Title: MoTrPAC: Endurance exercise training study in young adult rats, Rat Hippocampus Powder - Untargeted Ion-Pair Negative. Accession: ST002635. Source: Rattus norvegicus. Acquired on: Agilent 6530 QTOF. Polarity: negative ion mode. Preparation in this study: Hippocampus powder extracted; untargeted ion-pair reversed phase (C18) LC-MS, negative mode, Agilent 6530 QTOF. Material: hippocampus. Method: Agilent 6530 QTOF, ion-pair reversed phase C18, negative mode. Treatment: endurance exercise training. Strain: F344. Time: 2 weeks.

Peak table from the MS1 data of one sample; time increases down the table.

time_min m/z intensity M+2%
15.56 643.143 1.2e3 -
15.57 485.144 5.6e3 -
15.57 558.260 4.5e3 -
15.57 555.191 4.3e3 -
15.57 796.435 4.1e3 -
15.57 1037.678 2.7e3 -
15.57 1040.658 2.1e3 -
15.57 637.194 2.1e3 -
15.57 688.552 1.8e3 -
15.57 793.463 1.8e3 -
15.57 359.267 1.8e3 -
15.57 726.391 1.7e3 -
15.57 541.328 1.6e3 -
15.57 883.540 1.4e3 -
15.57 640.169 1.4e3 -
15.57 971.865 1.4e3 -
15.57 704.419 1.3e3 -
15.57 881.414 1.3e3 -
15.57 643.236 1.2e3 -
15.59 552.217 5.1e3 -
15.59 549.242 4.4e3 -
15.59 631.255 3.3e3 -
15.59 799.412 2.6e3 -
15.59 558.166 2.4e3 -
15.59 634.222 2.4e3 -
15.59 716.237 2.1e3 -
15.59 422.263 1.7e3 -
15.59 801.215 1.5e3 -
15.61 390.268 5.0e3 -
15.61 470.258 4.8e3 -
15.61 972.868 1.6e3 -
15.61 407.258 1.5e3 -
15.61 371.220 1.3e3 -
15.61 682.390 1.2e3 -
15.62 609.278 4.0e3 -
15.62 511.304 3.8e3 -
15.62 693.294 2.8e3 -
15.62 684.417 1.9e3 -
15.62 538.349 1.8e3 -
15.62 873.501 1.6e3 -
